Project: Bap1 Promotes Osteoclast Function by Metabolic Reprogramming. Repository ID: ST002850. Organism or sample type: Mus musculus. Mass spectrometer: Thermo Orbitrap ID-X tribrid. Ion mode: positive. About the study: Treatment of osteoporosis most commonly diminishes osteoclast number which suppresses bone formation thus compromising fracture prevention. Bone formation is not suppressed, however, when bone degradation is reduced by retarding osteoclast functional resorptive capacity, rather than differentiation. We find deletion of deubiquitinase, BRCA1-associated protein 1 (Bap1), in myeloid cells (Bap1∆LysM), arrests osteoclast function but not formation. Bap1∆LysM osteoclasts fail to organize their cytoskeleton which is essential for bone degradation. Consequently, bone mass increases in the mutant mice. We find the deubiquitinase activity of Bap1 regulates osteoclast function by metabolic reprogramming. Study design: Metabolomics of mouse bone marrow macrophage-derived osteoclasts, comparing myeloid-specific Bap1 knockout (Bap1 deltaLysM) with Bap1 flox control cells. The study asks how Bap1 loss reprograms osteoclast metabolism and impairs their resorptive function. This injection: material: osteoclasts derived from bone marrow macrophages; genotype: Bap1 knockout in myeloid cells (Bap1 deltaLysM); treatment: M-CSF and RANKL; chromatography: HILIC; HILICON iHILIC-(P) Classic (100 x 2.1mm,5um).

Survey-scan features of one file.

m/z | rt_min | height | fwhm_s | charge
635.101 | 5.94 | 1.2e5 | 9 | -
112.023 | 5.94 | 1.1e5 | 7 | -
283.110 | 5.94 | 7.3e4 | 9 | -
361.087 | 5.94 | 6.9e4 | 12 | -
343.165 | 5.94 | 5.7e4 | 14 | -
131.624 | 5.94 | 4.3e4 | 8 | -
132.532 | 5.94 | 4.0e4 | 15 | -
72.055 | 5.94 | 2.7e4 | 9 | -
132.084 | 5.97 | 1.3e5 | 14 | -
258.119 | 5.97 | 1.2e5 | 9 | -
92.016 | 5.97 | 1.2e5 | 9 | -
184.073 | 5.97 | 1.0e5 | 10 | -
259.107 | 5.97 | 7.6e4 | 12 | -
130.159 | 6.03 | 1.1e5 | 21 | -
83.060 | 6.03 | 9.1e4 | 14 | -
185.165 | 6.03 | 5.3e4 | 26 | -
88.112 | 6.06 | 1.3e5 | 14 | -
282.120 | 6.06 | 1.2e5 | 12 | -
743.086 | 6.06 | 1.1e5 | 5 | 3
336.088 | 6.06 | 7.1e4 | 12 | -
226.159 | 6.09 | 9.7e4 | 19 | -
122.071 | 6.09 | 3.3e4 | 12 | -
74.024 | 6.12 | 1.5e5 | 9 | -
73.790 | 6.12 | 1.1e5 | 11 | -
217.129 | 6.12 | 1.1e5 | 9 | -
242.077 | 6.12 | 9.3e4 | 11 | -
686.099 | 6.12 | 8.5e4 | 11 | 1
72.081 | 6.12 | 3.2e4 | 16 | -
199.180 | 6.12 | 1.5e4 | 20 | -
147.080 | 6.15 | 1.3e5 | 9 | -
282.064 | 6.15 | 1.2e5 | 11 | 1
147.079 | 6.15 | 1.1e5 | 7 | -
148.073 | 6.15 | 8.8e4 | 7 | -
130.053 | 6.15 | 8.2e4 | 9 | -
147.081 | 6.15 | 6.4e4 | 7 | -
332.562 | 6.15 | 2.7e4 | 7 | -
293.146 | 6.15 | 2.1e4 | 7 | -
73.903 | 6.15 | 1.4e4 | 7 | -
219.098 | 6.18 | 6.3e4 | 9 | -
86.060 | 6.18 | 3.9e4 | 12 | -
331.125 | 6.18 | 3.9e4 | 9 | -
274.069 | 6.18 | 3.4e4 | 11 | -
473.120 | 6.18 | 3.2e4 | 9 | -
131.047 | 6.18 | 2.1e4 | 9 | -
169.058 | 6.18 | 1.8e4 | 11 | -
150.077 | 6.18 | 1.3e4 | 9 | -
306.130 | 6.21 | 6.5e4 | 11 | -
360.150 | 6.21 | 6.2e4 | 9 | -
189.123 | 6.21 | 3.8e4 | 11 | -
476.161 | 6.21 | 3.5e4 | 7 | -
214.091 | 6.21 | 2.8e4 | 16 | -
432.238 | 6.21 | 2.6e4 | 21 | -
88.076 | 6.21 | 2.1e4 | 11 | -
128.082 | 6.21 | 2.1e4 | 11 | -
541.298 | 6.24 | 9.2e4 | 11 | -
176.093 | 6.24 | 5.3e4 | 23 | -
365.105 | 6.24 | 3.8e4 | 7 | -
569.314 | 6.24 | 3.7e4 | 9 | 2
235.092 | 6.24 | 3.7e4 | 9 | -
427.139 | 6.24 | 2.6e4 | 7 | -
230.140 | 6.24 | 2.3e4 | 14 | -
133.063 | 6.24 | 1.9e4 | 27 | -
432.171 | 6.24 | 1.6e4 | 7 | -
168.044 | 6.27 | 8.6e4 | 11 | -
72.044 | 6.27 | 4.5e4 | 9 | -
173.021 | 6.27 | 4.3e4 | 9 | -
118.065 | 6.27 | 1.4e4 | 20 | -
141.066 | 6.27 | 1.2e4 | 25 | -
405.209 | 6.30 | 1.3e5 | 9 | 1
106.051 | 6.30 | 8.8e4 | 11 | -
113.107 | 6.30 | 8.7e4 | 14 | -
274.274 | 6.30 | 5.2e4 | 27 | -
117.066 | 6.30 | 4.8e4 | 22 | -
318.300 | 6.30 | 4.4e4 | 13 | -
112.051 | 6.30 | 3.6e4 | 14 | -
393.162 | 6.30 | 3.5e4 | 7 | -
351.041 | 6.30 | 2.6e4 | 11 | -
415.212 | 6.30 | 2.4e4 | 16 | -
165.113 | 6.30 | 2.0e4 | 124 | -
69.034 | 6.30 | 1.9e4 | 11 | -
274.103 | 6.30 | 1.9e4 | 13 | -
160.108 | 6.30 | 1.8e4 | 9 | -
360.362 | 6.30 | 1.7e4 | 27 | -
473.265 | 6.30 | 1.6e4 | 22 | -
808.584 | 6.30 | 1.3e4 | 13 | -
190.118 | 6.30 | 1.0e4 | 18 | -
98.060 | 6.30 | 9.0e3 | 11 | -
167.082 | 6.30 | 7.2e3 | 11 | -
414.091 | 6.33 | 1.6e5 | 7 | -
184.078 | 6.33 | 9.1e4 | 9 | 1
206.055 | 6.33 | 7.2e4 | 16 | -
339.108 | 6.33 | 3.7e4 | 7 | -
348.177 | 6.33 | 2.9e4 | 11 | -
284.149 | 6.33 | 2.8e4 | 9 | -
458.081 | 6.33 | 2.7e4 | 9 | -
472.265 | 6.33 | 1.4e4 | 13 | -
145.097 | 6.33 | 1.3e4 | 32 | -
427.106 | 6.33 | 1.3e4 | 13 | -
184.065 | 6.33 | 1.3e4 | 14 | -
340.028 | 6.33 | 9.0e3 | 13 | -
508.109 | 6.36 | 1.3e5 | 11 | 1
400.075 | 6.36 | 1.1e5 | 9 | -
649.079 | 6.36 | 1.0e5 | 9 | -
430.086 | 6.36 | 7.8e4 | 9 | -
86.096 | 6.36 | 5.2e4 | 16 | -
125.000 | 6.36 | 4.8e4 | 16 | -
213.016 | 6.36 | 4.7e4 | 11 | -
738.126 | 6.36 | 2.5e4 | 7 | -
266.123 | 6.36 | 2.5e4 | 11 | -
450.058 | 6.36 | 2.4e4 | 9 | -
227.066 | 6.36 | 1.8e4 | 9 | -
326.041 | 6.36 | 1.2e4 | 7 | -
632.127 | 6.36 | 1.1e4 | 11 | -
114.068 | 6.36 | 7.7e3 | 14 | -
192.088 | 6.36 | 7.3e3 | 31 | -
118.086 | 6.39 | 1.2e5 | 11 | -
271.104 | 6.39 | 1.2e5 | 9 | 1
124.087 | 6.39 | 9.3e4 | 34 | -
76.039 | 6.39 | 8.1e4 | 11 | -
347.025 | 6.39 | 7.8e4 | 11 | -
184.079 | 6.39 | 7.8e4 | 14 | -
345.106 | 6.39 | 7.6e4 | 9 | -
184.069 | 6.39 | 7.4e4 | 14 | -
231.097 | 6.39 | 5.5e4 | 13 | -
323.145 | 6.39 | 4.2e4 | 9 | -
184.080 | 6.39 | 4.1e4 | 11 | -
666.105 | 6.39 | 3.8e4 | 7 | -
95.060 | 6.39 | 3.7e4 | 38 | -
184.081 | 6.39 | 3.4e4 | 7 | -
185.070 | 6.39 | 3.1e4 | 14 | -
342.069 | 6.39 | 1.9e4 | 9 | -
671.060 | 6.39 | 1.5e4 | 7 | -
212.101 | 6.39 | 8.5e3 | 13 | -
216.062 | 6.42 | 1.5e5 | 7 | -
120.066 | 6.42 | 3.4e4 | 14 | -
101.060 | 6.42 | 2.8e4 | 11 | -
118.123 | 6.42 | 2.4e4 | 20 | -
262.140 | 6.42 | 2.0e4 | 5 | -
147.984 | 6.42 | 1.0e4 | 197 | -
255.064 | 6.45 | 2.9e4 | 9 | -
304.162 | 6.45 | 2.2e4 | 9 | -
151.087 | 6.45 | 1.7e4 | 129 | -
151.096 | 6.45 | 1.4e4 | 34 | -
131.082 | 6.45 | 1.2e4 | 25 | -
349.118 | 6.45 | 1.1e4 | 13 | -
174.087 | 6.45 | 9.6e3 | 11 | -
491.157 | 6.45 | 8.2e3 | 13 | -
152.049 | 6.45 | 8.0e3 | 9 | -
359.192 | 6.45 | 8.0e3 | 7 | -
384.115 | 6.45 | 7.4e3 | 9 | -
184.060 | 6.45 | 6.6e3 | 16 | -
183.102 | 6.45 | 6.3e3 | 53 | -
399.129 | 6.48 | 1.2e5 | 7 | -
540.099 | 6.48 | 7.7e4 | 7 | -
194.085 | 6.48 | 6.2e4 | 23 | 1
194.102 | 6.48 | 5.5e4 | 14 | -
395.161 | 6.48 | 3.4e4 | 16 | -
132.056 | 6.48 | 2.2e4 | 130 | -
130.061 | 6.48 | 2.2e4 | 13 | -
174.077 | 6.48 | 1.9e4 | 13 | -
234.077 | 6.48 | 1.8e4 | 14 | -
204.111 | 6.48 | 1.8e4 | 7 | -
122.081 | 6.48 | 1.7e4 | 137 | -
263.050 | 6.48 | 1.5e4 | 14 | -
118.065 | 6.48 | 1.5e4 | 9 | -
235.634 | 6.48 | 1.5e4 | 5 | -
123.092 | 6.48 | 1.4e4 | 34 | -
187.071 | 6.48 | 1.1e4 | 7 | -
264.047 | 6.48 | 1.1e4 | 14 | -
254.019 | 6.48 | 1.1e4 | 7 | -
129.077 | 6.48 | 1.1e4 | 20 | -
135.067 | 6.48 | 8.1e3 | 61 | -
170.092 | 6.48 | 7.8e3 | 14 | -
168.077 | 6.48 | 7.4e3 | 16 | -
269.211 | 6.48 | 5.4e3 | 20 | -
238.045 | 6.51 | 1.2e5 | 11 | -
604.384 | 6.51 | 9.1e4 | 16 | 1
268.104 | 6.51 | 6.8e4 | 14 | -
351.097 | 6.51 | 5.8e4 | 7 | -
427.151 | 6.51 | 3.4e4 | 7 | -
241.049 | 6.51 | 2.7e4 | 11 | -
276.155 | 6.51 | 2.3e4 | 7 | -
195.003 | 6.51 | 2.1e4 | 7 | -
320.037 | 6.51 | 2.0e4 | 7 | -
175.119 | 6.51 | 1.7e4 | 7 | -
190.107 | 6.51 | 1.5e4 | 22 | -
645.411 | 6.51 | 1.4e4 | 14 | -
428.261 | 6.51 | 1.4e4 | 7 | -
96.056 | 6.51 | 8.9e3 | 11 | -
137.071 | 6.51 | 8.5e3 | 13 | -
154.086 | 6.51 | 7.5e3 | 16 | -
328.125 | 6.51 | 6.6e3 | 13 | -
175.108 | 6.54 | 1.4e5 | 7 | -
98.984 | 6.54 | 1.3e5 | 13 | -
176.093 | 6.54 | 5.0e4 | 20 | -
361.183 | 6.54 | 3.6e4 | 5 | -
276.119 | 6.54 | 3.3e4 | 7 | -
173.021 | 6.54 | 2.9e4 | 11 | -
106.052 | 6.54 | 2.0e4 | 23 | -
129.102 | 6.54 | 1.8e4 | 52 | -
270.064 | 6.54 | 1.7e4 | 13 | -
246.079 | 6.54 | 1.3e4 | 20 | -
98.060 | 6.54 | 9.4e3 | 90 | -
181.122 | 6.54 | 8.8e3 | 14 | -
612.074 | 6.57 | 2.7e4 | 11 | -
115.123 | 6.57 | 2.1e4 | 89 | -
282.064 | 6.57 | 2.1e4 | 5 | -
242.042 | 6.57 | 1.6e4 | 9 | -
597.726 | 6.57 | 1.6e4 | 9 | 2
279.150 | 6.57 | 1.4e4 | 9 | -
222.149 | 6.57 | 1.3e4 | 328 | -
144.066 | 6.57 | 1.3e4 | 40 | -
680.480 | 6.57 | 8.5e3 | 16 | -
244.191 | 6.57 | 7.7e3 | 31 | -
338.342 | 6.57 | 7.6e3 | 65 | -
137.107 | 6.57 | 6.7e3 | 18 | -
126.055 | 6.60 | 1.8e4 | 18 | -
182.190 | 6.60 | 1.1e4 | 20 | -
331.111 | 6.60 | 1.0e4 | 7 | -
337.126 | 6.60 | 9.6e3 | 7 | -
161.107 | 6.60 | 5.5e3 | 22 | -
227.114 | 6.63 | 1.1e5 | 11 | 1
336.894 | 6.63 | 4.7e4 | 11 | -
389.113 | 6.63 | 3.5e4 | 14 | -
414.884 | 6.63 | 1.3e4 | 7 | -
400.901 | 6.63 | 1.0e4 | 7 | -
210.087 | 6.63 | 9.1e3 | 13 | -
531.864 | 6.63 | 8.6e3 | 9 | -
237.148 | 6.63 | 5.9e3 | 18 | -
414.897 | 6.63 | 3.4e3 | 7 | -
489.115 | 6.66 | 9.8e4 | 9 | 1
416.860 | 6.66 | 8.7e4 | 11 | -
91.029 | 6.66 | 8.3e4 | 100 | -
768.122 | 6.66 | 3.9e4 | 11 | 1
534.636 | 6.66 | 3.3e4 | 9 | 3
284.053 | 6.66 | 3.0e4 | 11 | -
176.103 | 6.66 | 2.5e4 | 11 | -
433.887 | 6.66 | 2.0e4 | 11 | -
560.079 | 6.66 | 1.5e4 | 9 | -
159.076 | 6.66 | 1.5e4 | 16 | -
154.123 | 6.66 | 1.1e4 | 27 | -
514.837 | 6.66 | 1.1e4 | 9 | -
654.771 | 6.66 | 8.8e3 | 11 | -
203.007 | 6.66 | 8.7e3 | 15 | -
171.149 | 6.66 | 7.3e3 | 61 | -
328.161 | 6.66 | 6.2e3 | 7 | -
203.183 | 6.66 | 6.1e3 | 13 | -
153.066 | 6.66 | 4.8e3 | 9 | -
438.843 | 6.69 | 1.5e4 | 13 | -
168.066 | 6.69 | 1.1e4 | 29 | -
188.070 | 6.69 | 6.3e3 | 9 | -
88.113 | 6.69 | 6.3e3 | 20 | -
706.066 | 6.72 | 1.1e5 | 9 | 1
431.073 | 6.72 | 5.5e4 | 7 | -
308.064 | 6.72 | 1.5e4 | 9 | -
178.123 | 6.72 | 1.5e4 | 132 | -
235.092 | 6.72 | 1.5e4 | 11 | -
358.876 | 6.72 | 6.3e3 | 13 | -
637.312 | 6.72 | 5.3e3 | 13 | -
124.084 | 6.72 | 3.9e3 | 11 | -
625.116 | 6.75 | 8.4e4 | 9 | 1
204.087 | 6.75 | 8.0e4 | 11 | 1
349.054 | 6.75 | 6.1e4 | 9 | -
137.046 | 6.75 | 3.2e4 | 9 | -
630.071 | 6.75 | 3.2e4 | 9 | -
133.063 | 6.75 | 1.7e4 | 39 | -
67.565 | 6.75 | 1.1e4 | 7 | -
482.175 | 6.75 | 1.1e4 | 11 | -
138.055 | 6.75 | 1.1e4 | 16 | -
405.009 | 6.75 | 7.9e3 | 11 | -
319.125 | 6.75 | 7.2e3 | 29 | -
69.045 | 6.75 | 7.0e3 | 22 | -
211.133 | 6.75 | 5.9e3 | 18 | -
336.140 | 6.78 | 2.5e4 | 11 | -
121.101 | 6.78 | 8.7e3 | 28 | -
295.190 | 6.78 | 4.1e3 | 15 | -
112.051 | 6.81 | 1.2e5 | 11 | -
221.077 | 6.81 | 5.3e4 | 11 | -
498.220 | 6.81 | 3.4e4 | 13 | -
749.108 | 6.81 | 2.2e4 | 6 | -
118.065 | 6.81 | 2.0e4 | 20 | -
359.066 | 6.81 | 1.0e4 | 7 | -
175.071 | 6.81 | 9.6e3 | 32 | -
299.970 | 6.81 | 8.8e3 | 9 | -
175.083 | 6.81 | 6.7e3 | 7 | -
163.133 | 6.81 | 6.1e3 | 22 | -
200.128 | 6.81 | 4.0e3 | 13 | -
194.102 | 6.84 | 9.2e4 | 7 | -
262.103 | 6.84 | 7.7e4 | 11 | -
147.076 | 6.84 | 5.7e4 | 15 | -
292.114 | 6.84 | 2.0e4 | 11 | -
344.076 | 6.84 | 1.2e4 | 13 | -
116.090 | 6.84 | 8.4e3 | 24 | -
115.050 | 6.84 | 7.3e3 | 28 | -
153.091 | 6.84 | 6.7e3 | 27 | -
92.032 | 6.84 | 6.6e3 | 15 | -
267.159 | 6.84 | 6.0e3 | 15 | -
335.074 | 6.87 | 1.3e5 | 11 | -
292.103 | 6.87 | 5.3e4 | 11 | -
164.008 | 6.87 | 4.6e4 | 15 | -
424.065 | 6.87 | 4.5e4 | 9 | -
68.351 | 6.87 | 3.7e4 | 9 | -
749.282 | 6.87 | 3.2e4 | 13 | 1
897.192 | 6.87 | 2.5e4 | 5 | -
305.027 | 6.87 | 2.3e4 | 11 | -
296.116 | 6.87 | 1.9e4 | 11 | -
315.203 | 6.87 | 1.9e4 | 13 | -
476.093 | 6.87 | 1.8e4 | 9 | -
482.198 | 6.87 | 1.6e4 | 11 | -
565.084 | 6.87 | 9.7e3 | 7 | -
87.044 | 6.87 | 8.8e3 | 11 | -
139.075 | 6.87 | 8.7e3 | 112 | -
138.103 | 6.87 | 7.1e3 | 37 | -
245.150 | 6.87 | 7.0e3 | 18 | -
615.184 | 6.87 | 7.0e3 | 9 | -
116.037 | 6.87 | 6.6e3 | 88 | -
274.092 | 6.90 | 9.2e4 | 11 | 1
146.118 | 6.90 | 7.1e4 | 15 | 1
428.176 | 6.90 | 4.5e4 | 11 | -
637.137 | 6.90 | 4.0e4 | 13 | 1
68.350 | 6.90 | 3.6e4 | 9 | -
172.072 | 6.90 | 3.1e4 | 11 | -
353.114 | 6.90 | 1.6e4 | 11 | -
220.004 | 6.90 | 1.4e4 | 15 | -
343.012 | 6.90 | 1.1e4 | 9 | -
246.156 | 6.90 | 1.0e4 | 9 | -
282.118 | 6.90 | 8.8e3 | 13 | -
214.099 | 6.90 | 8.3e3 | 24 | -
349.118 | 6.90 | 6.4e3 | 26 | -
209.154 | 6.90 | 6.4e3 | 31 | -
164.082 | 6.90 | 5.2e3 | 15 | -
283.175 | 6.90 | 5.0e3 | 27 | -
130.050 | 6.93 | 5.4e4 | 20 | -
248.088 | 6.93 | 4.5e4 | 11 | -
262.051 | 6.93 | 3.1e4 | 20 | -
97.065 | 6.93 | 1.4e4 | 31 | -
129.077 | 6.93 | 1.3e4 | 37 | -
321.129 | 6.93 | 1.1e4 | 13 | -
146.081 | 6.93 | 1.0e4 | 35 | -
120.966 | 6.93 | 8.1e3 | 13 | -
241.129 | 6.93 | 8.0e3 | 7 | -
145.097 | 6.93 | 7.0e3 | 95 | -
174.087 | 6.93 | 6.2e3 | 28 | -
193.134 | 6.93 | 5.6e3 | 43 | -
147.092 | 6.93 | 5.1e3 | 27 | -
465.078 | 6.96 | 1.1e5 | 9 | -
171.113 | 6.96 | 1.1e5 | 24 | -
104.071 | 6.96 | 9.0e4 | 18 | -
346.041 | 6.96 | 5.1e4 | 11 | -
652.080 | 6.96 | 4.7e4 | 9 | 1
268.104 | 6.96 | 3.9e4 | 15 | -
158.154 | 6.96 | 3.8e4 | 53 | -
104.037 | 6.96 | 3.2e4 | 148 | -
535.147 | 6.96 | 1.8e4 | 7 | -
174.077 | 6.96 | 1.7e4 | 107 | -
606.098 | 6.96 | 1.6e4 | 9 | -
106.052 | 6.96 | 1.5e4 | 20 | -
239.139 | 6.96 | 1.4e4 | 107 | -
384.026 | 6.96 | 1.0e4 | 7 | -
325.057 | 6.96 | 1.0e4 | 11 | -
405.190 | 6.96 | 9.2e3 | 13 | -
487.060 | 6.96 | 9.0e3 | 7 | -
205.082 | 6.96 | 8.9e3 | 7 | -
186.112 | 6.96 | 7.3e3 | 117 | -
273.119 | 6.96 | 6.0e3 | 9 | -
180.102 | 6.96 | 5.2e3 | 48 | -
212.101 | 6.96 | 5.1e3 | 34 | -
153.066 | 6.96 | 5.0e3 | 36 | -
116.143 | 6.99 | 8.1e4 | 56 | -
392.112 | 6.99 | 5.9e4 | 9 | -
99.055 | 6.99 | 4.6e4 | 272 | -
227.187 | 6.99 | 4.5e4 | 15 | -
173.479 | 6.99 | 2.7e4 | 32 | -
235.913 | 6.99 | 2.7e4 | 117 | -
200.176 | 6.99 | 2.6e4 | 15 | -
219.098 | 6.99 | 2.4e4 | 9 | -
141.113 | 6.99 | 1.8e4 | 9 | -
138.066 | 6.99 | 1.6e4 | 82 | -
310.087 | 6.99 | 1.4e4 | 47 | -
335.156 | 6.99 | 1.3e4 | 9 | -
422.225 | 6.99 | 1.3e4 | 9 | -
158.081 | 6.99 | 1.2e4 | 20 | -
682.127 | 6.99 | 1.2e4 | 9 | -
310.070 | 6.99 | 1.1e4 | 7 | -
290.031 | 6.99 | 1.1e4 | 15 | -
328.081 | 6.99 | 9.8e3 | 9 | -
111.080 | 6.99 | 9.0e3 | 53 | -
140.071 | 6.99 | 4.6e3 | 28 | -
146.980 | 7.03 | 1.6e5 | 20 | -
123.080 | 7.03 | 5.6e4 | 82 | -
569.056 | 7.03 | 4.9e4 | 9 | -
233.915 | 7.03 | 3.1e4 | 79 | -
290.269 | 7.03 | 2.2e4 | 120 | -
364.065 | 7.03 | 1.6e4 | 9 | -
208.027 | 7.03 | 8.5e3 | 9 | -
442.748 | 7.03 | 7.8e3 | 9 | -
161.056 | 7.03 | 7.8e3 | 49 | -
257.150 | 7.03 | 7.0e3 | 110 | -
141.102 | 7.03 | 6.6e3 | 37 | -
645.411 | 7.03 | 6.6e3 | 21 | -
